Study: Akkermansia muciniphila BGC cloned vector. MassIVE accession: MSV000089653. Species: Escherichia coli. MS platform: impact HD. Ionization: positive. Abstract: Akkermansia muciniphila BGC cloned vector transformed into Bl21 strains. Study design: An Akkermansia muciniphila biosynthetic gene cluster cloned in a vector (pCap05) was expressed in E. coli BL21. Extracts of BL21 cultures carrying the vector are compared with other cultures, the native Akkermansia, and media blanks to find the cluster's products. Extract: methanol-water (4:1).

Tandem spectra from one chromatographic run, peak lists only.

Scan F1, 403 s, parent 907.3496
strong (>30%): 907.349
weak (<5%): 549.494

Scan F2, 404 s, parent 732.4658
strong (>30%): 730.451 732.466
medium (5-30%): 589.521 676.400
weak (<5%): 452.262 590.521 591.536 636.446 674.392 677.410

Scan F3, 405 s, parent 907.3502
strong (>30%): 907.350
medium (5-30%): 549.487 734.465
weak (<5%): 115.079 164.008 550.497 575.502 735.483 851.472

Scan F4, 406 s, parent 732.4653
strong (>30%): 589.521 730.449 732.467
medium (5-30%): 452.261 590.525 591.534 636.450 637.450 676.401
weak (<5%): 167.983 184.073 195.003 265.253 392.243 478.228 592.528 674.388 677.412

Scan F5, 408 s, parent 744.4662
strong (>30%): 744.466
medium (5-30%): 603.536 688.403
weak (<5%): 184.074 265.254 308.294 604.536 605.549 614.330 632.342 689.405 690.414

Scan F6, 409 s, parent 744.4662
strong (>30%): 744.466
medium (5-30%): 603.536 688.402
weak (<5%): 101.070 115.078 117.091 175.132 184.075 247.243 265.250 308.295 604.536 605.541 614.328 632.337 689.403 690.416 691.422

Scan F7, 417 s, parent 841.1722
strong (>30%): 841.171
weak (<5%): 115.075 117.092 175.135 186.127 233.181 339.058 359.036 361.021 415.033 416.038 417.033 418.032 419.992 485.107 491.051 601.103 760.484

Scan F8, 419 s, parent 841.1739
strong (>30%): 841.173
weak (<5%): 117.092 137.107 157.123 164.006 175.135 223.065 233.176 359.030 416.047 417.028 447.291 492.151

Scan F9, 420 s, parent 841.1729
strong (>30%): 841.173
weak (<5%): 87.045 99.082 157.123 175.134 384.143 402.153 403.161 420.167 420.995 421.178 458.218 490.058 507.080 514.289 549.477 575.510 760.486

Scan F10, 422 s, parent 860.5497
strong (>30%): 860.549
medium (5-30%): 858.534
weak (<5%): 164.008 175.134 279.171 549.495 669.453 670.452 712.491 734.471 802.484 804.490 805.482 806.498

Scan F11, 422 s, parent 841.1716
strong (>30%): 841.173
medium (5-30%): 117.090 175.134 215.150 356.149 384.150 402.156 448.163 458.218 712.486 820.421
weak (<5%): 108.083 366.130 420.167 449.161 493.161 514.274 575.505

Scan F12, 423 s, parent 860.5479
strong (>30%): 858.533 860.550
weak (<5%): 164.008 549.484 550.494 670.465 712.487 802.460 804.489

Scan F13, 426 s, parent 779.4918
strong (>30%): 777.477 779.491
medium (5-30%): 117.089 175.134 371.237 438.790 721.419
weak (<5%): 99.081 157.124 389.250 496.336 612.412 639.502 661.450 722.416 723.413 724.435 737.492

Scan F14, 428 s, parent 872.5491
strong (>30%): 872.551
medium (5-30%): 734.468
weak (<5%): 164.012 549.486 571.476 572.471 712.488 735.474 736.475 738.498 816.489 817.491

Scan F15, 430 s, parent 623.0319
strong (>30%): 477.989 540.006 623.032
medium (5-30%): 331.954 351.961 393.971 413.977 415.974 455.988 475.994 541.008 558.017
weak (<5%): 287.946 289.946 373.961 457.982 478.988 559.018

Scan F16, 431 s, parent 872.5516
strong (>30%): 872.550
medium (5-30%): 117.091 505.324 549.492 712.485 734.468 735.478 791.491
weak (<5%): 157.121 215.150 237.115

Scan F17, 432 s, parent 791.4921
strong (>30%): 791.492
weak (<5%): 549.491 679.367 735.425 736.435 737.435

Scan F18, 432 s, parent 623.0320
strong (>30%): 477.990 540.006 623.031
medium (5-30%): 331.953 351.960 393.971 413.977 415.973 455.988 475.994 541.008 558.019
weak (<5%): 289.940 291.938 329.959 353.957 373.963 559.023

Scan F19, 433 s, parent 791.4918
strong (>30%): 791.492
weak (<5%): 87.047 117.093 157.125 233.176 549.488 550.486 679.363 735.428 736.429 737.437

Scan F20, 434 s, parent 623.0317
strong (>30%): 540.005 623.032
medium (5-30%): 289.945 331.953 351.961 393.970 413.975 415.971 455.988 475.993 477.991 541.009 558.017
weak (<5%): 287.948 457.984

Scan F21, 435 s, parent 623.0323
strong (>30%): 540.006 623.031
medium (5-30%): 289.942 331.954 351.958 393.970 413.975 415.971 455.986 475.992 477.989 541.007 558.015
weak (<5%): 287.947 353.956 395.969 457.981 559.018

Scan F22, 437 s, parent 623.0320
strong (>30%): 540.006 623.031
medium (5-30%): 331.953 351.961 393.971 413.978 415.973 455.988 475.994 477.990 541.008 558.018
weak (<5%): 289.945 333.951 353.956 457.984 559.022

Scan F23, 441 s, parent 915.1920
strong (>30%): 915.192
medium (5-30%): 99.082 491.052 549.495 748.469 754.512
weak (<5%): 117.090

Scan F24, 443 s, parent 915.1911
strong (>30%): 915.189
weak (<5%): 301.042 357.044 415.036 420.994 489.061 490.050 491.058 492.060 549.486 760.484

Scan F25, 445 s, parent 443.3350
strong (>30%): 443.334
medium (5-30%): 251.163 305.213
weak (<5%): 81.072 123.083 239.164 266.183

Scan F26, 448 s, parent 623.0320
strong (>30%): 540.006 623.033
medium (5-30%): 331.955 335.220 351.960 385.202 393.971 413.977 415.971 455.986 475.994 477.989 541.006 558.018
weak (<5%): 269.935 289.945 290.928 353.956

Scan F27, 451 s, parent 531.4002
strong (>30%): 105.001
medium (5-30%): 73.030 345.209
weak (<5%): 71.088 85.102 106.004 106.997 123.010 177.020 273.187

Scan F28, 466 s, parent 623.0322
strong (>30%): 540.006 623.032
medium (5-30%): 289.944 331.953 351.958 393.969 413.979 415.973 455.987 475.994 477.989 541.009 558.015
weak (<5%): 269.940 333.953 457.981 559.019 620.439

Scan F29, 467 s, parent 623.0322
strong (>30%): 477.989 540.006 558.013 623.033
medium (5-30%): 331.954 349.964 351.960 393.969 413.979 415.972 455.988 457.986 475.994 478.992 541.009
weak (<5%): 269.938 291.938 329.954

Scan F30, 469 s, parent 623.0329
strong (>30%): 477.990 540.006 623.033
medium (5-30%): 289.945 331.954 352.944 393.969 413.980 415.971 455.988 475.991 541.007 558.017 620.439
weak (<5%): 204.973 287.945 351.964 373.964

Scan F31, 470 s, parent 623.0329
strong (>30%): 477.989 540.006 558.015 623.031
medium (5-30%): 289.946 331.952 353.955 393.971 395.965 413.977 415.974 455.988 475.992 541.009 620.445
weak (<5%): 329.963 351.961 478.988

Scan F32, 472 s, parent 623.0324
strong (>30%): 477.992 540.005 623.033
medium (5-30%): 289.947 331.952 351.959 393.971 413.976 415.973 455.990 475.993 478.983 541.009 558.018
weak (<5%): 269.938 291.937 309.950 457.985

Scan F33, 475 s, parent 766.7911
strong (>30%): 117.090 409.268 467.310 706.440 707.446
medium (5-30%): 99.082 115.075 175.131 389.252 416.278 438.284 513.010 525.352 583.393 612.413 641.935 699.478 764.277

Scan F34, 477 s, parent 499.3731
strong (>30%): 273.180
medium (5-30%): 271.161 274.183 496.313 499.378

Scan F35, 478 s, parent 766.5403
strong (>30%): 117.092 186.126 415.941 467.311 493.330 525.350 583.390 612.414 641.440 706.442 707.432
medium (5-30%): 157.125 389.251 409.267 435.292 454.969 467.810 496.333

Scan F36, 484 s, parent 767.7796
strong (>30%): 767.779
medium (5-30%): 233.180 409.267 554.369 612.419 641.435 706.440 707.445 765.462
weak (<5%): 87.044 175.135 389.249 409.768 467.309 496.336 525.355 612.918 670.458

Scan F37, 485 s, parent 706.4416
strong (>30%): 563.505 706.441
medium (5-30%): 120.965 164.008 167.982 185.994 355.289 385.169 388.200 413.212 478.231 547.473 564.508 569.452 667.425
weak (<5%): 301.206 387.188 565.507

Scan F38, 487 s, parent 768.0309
strong (>30%): 768.030
medium (5-30%): 380.242 409.267 438.286 454.972 467.313 496.334 512.673 554.373 583.893 612.408 612.920 670.456 706.439 707.441 764.780 765.472 766.464

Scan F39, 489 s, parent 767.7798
strong (>30%): 767.780
medium (5-30%): 438.290 525.345 554.375 706.437 707.449 765.461
weak (<5%): 117.093 186.125 233.176 273.192 380.747 409.271 435.290 467.306 496.335 612.416 670.464

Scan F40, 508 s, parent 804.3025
strong (>30%): 804.304
medium (5-30%): 117.091 483.991 801.551
weak (<5%): 99.081 157.126 175.131 396.931 409.266 467.304 467.808 469.323 503.327 512.672 561.376 583.393 801.055 801.288

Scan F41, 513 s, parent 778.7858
strong (>30%): 117.092 525.353 778.781
medium (5-30%): 157.125 175.134 409.265 409.772 547.870 549.492 554.370 583.388 583.895 634.431 641.442 670.960 699.485 707.442 775.780

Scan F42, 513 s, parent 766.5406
strong (>30%): 186.125 198.974 273.188 409.268 438.290 493.327 525.353 551.707 583.391 612.417 641.931 670.455 706.440 764.278 764.522 764.778 765.023 766.545

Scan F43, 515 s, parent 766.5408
strong (>30%): 380.247 438.293 467.306 474.318 554.375 583.894 612.408 641.434 670.457 706.442 764.273 766.543
medium (5-30%): 198.975 435.282 496.336 512.681 525.353 699.488

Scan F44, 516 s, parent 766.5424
strong (>30%): 766.547
medium (5-30%): 117.092 198.973 409.266 435.285 467.813 473.984 554.367 583.400 612.416 641.434 699.471 706.454 737.501 764.281 764.526 764.774 765.022

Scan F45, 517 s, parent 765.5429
strong (>30%): 765.540
medium (5-30%): 198.975 409.267 438.288 454.971 467.310 473.983 474.316 496.328 512.677 554.373 612.409 641.431 670.453 670.962 699.480 706.439 764.024

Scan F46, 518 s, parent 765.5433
strong (>30%): 765.541
medium (5-30%): 198.973 380.244 409.265 438.290 438.792 473.986 493.326 496.331 512.677 525.351 551.365 554.372 554.875 583.397 612.420 612.921 641.432

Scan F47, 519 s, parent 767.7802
strong (>30%): 767.781
medium (5-30%): 765.465 765.544
weak (<5%): 175.135 186.123 380.244 409.270 467.311 493.332 496.330 496.831 525.354 554.371 554.880 583.391 612.411 706.444 764.277

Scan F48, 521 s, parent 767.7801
strong (>30%): 767.779
medium (5-30%): 765.467 765.544
weak (<5%): 117.092 198.975 371.239 380.247 409.267 416.274 438.288 467.314 496.332 525.353 583.394 612.410 699.480 706.438 764.531

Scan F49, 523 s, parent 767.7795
strong (>30%): 767.779
medium (5-30%): 765.468 765.542
weak (<5%): 198.972 380.247 396.925 415.946 438.294 467.309 496.328 525.346 612.411 641.435 699.470 699.976 706.445 728.498 764.518

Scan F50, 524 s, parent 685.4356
strong (>30%): 685.436
weak (<5%): 120.966 164.009 521.454 522.459 543.437 547.473

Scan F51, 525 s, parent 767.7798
strong (>30%): 767.780
medium (5-30%): 685.442 765.467 765.544
weak (<5%): 101.073 186.125 435.287 438.290 467.309 474.317 496.331 554.371 583.396 612.410 612.917 686.444 699.482 764.522

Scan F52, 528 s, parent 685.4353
strong (>30%): 685.435
weak (<5%): 120.968 164.008 521.460 543.439 547.468

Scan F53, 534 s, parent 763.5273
strong (>30%): 763.527
medium (5-30%): 186.126 198.973 380.248 409.265 415.942 435.287 438.291 447.288 454.968 473.989 493.335 493.664 496.332 512.676 525.354 554.370 583.390

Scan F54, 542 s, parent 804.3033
strong (>30%): 804.302
medium (5-30%): 117.090 641.439 670.951 734.471 801.552
weak (<5%): 99.081 233.170 261.126 431.785 438.286 447.296 454.294 737.502 754.186 768.537 800.795 801.312

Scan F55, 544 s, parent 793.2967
strong (>30%): 732.454 793.293
medium (5-30%): 117.091 186.126 273.180 431.284 447.296 449.957 450.297 605.903 641.433 706.437 707.444 708.445 733.451 734.472 790.533 790.794

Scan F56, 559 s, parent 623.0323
strong (>30%): 477.990 540.006 623.032
medium (5-30%): 331.956 351.959 393.971 413.976 415.971 455.987 475.992 478.987 541.006 558.015
weak (<5%): 287.947 289.944 457.984 559.018

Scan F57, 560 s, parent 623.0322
strong (>30%): 540.005 623.032
medium (5-30%): 289.944 331.954 351.960 393.971 413.976 415.972 455.988 475.992 477.989 541.010 558.015
weak (<5%): 269.934 287.946 373.964 395.966 478.987

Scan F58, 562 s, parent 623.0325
strong (>30%): 540.006 623.032
medium (5-30%): 331.956 351.959 393.972 413.978 415.973 455.987 475.994 477.988 541.008 558.017
weak (<5%): 289.942 559.021

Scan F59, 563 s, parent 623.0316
strong (>30%): 477.991 540.006 623.032
medium (5-30%): 331.953 351.960 393.970 413.977 415.973 455.988 475.994 541.008 558.018
weak (<5%): 289.943 290.929 291.937 457.983

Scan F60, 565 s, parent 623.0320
strong (>30%): 477.989 540.006 623.033
medium (5-30%): 289.943 331.954 351.961 393.972 413.976 415.972 455.988 457.984 475.995 541.010 558.016
weak (<5%): 269.936 353.958 478.992 494.005

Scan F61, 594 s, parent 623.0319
strong (>30%): 477.988 540.006 623.032
medium (5-30%): 289.943 331.954 351.961 393.970 413.977 415.974 455.988 475.994 541.010 558.015
weak (<5%): 269.939 287.946 353.954 457.982 559.020

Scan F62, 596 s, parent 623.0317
strong (>30%): 477.989 540.005 623.032
medium (5-30%): 289.944 331.955 351.960 393.971 413.978 415.972 455.988 475.994 541.010 558.016
weak (<5%): 287.948 457.983 478.985 559.018

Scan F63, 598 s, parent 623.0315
strong (>30%): 477.989 540.006 558.016 623.033
medium (5-30%): 289.944 331.954 351.960 393.970 413.977 415.972 455.988 457.981 475.993 541.008
weak (<5%): 353.956 395.968 478.988 559.021

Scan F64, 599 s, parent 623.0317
strong (>30%): 477.989 540.006 623.032
medium (5-30%): 289.942 331.954 351.960 353.954 393.971 395.968 413.977 415.972 455.987 457.983 475.992 541.010 558.016
weak (<5%): 391.976 478.987

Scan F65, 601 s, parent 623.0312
strong (>30%): 477.988 540.005 623.032
medium (5-30%): 331.954 351.960 393.970 413.977 415.973 455.987 457.983 475.993 541.009 558.016
weak (<5%): 289.942 329.957 353.957 478.989 559.017
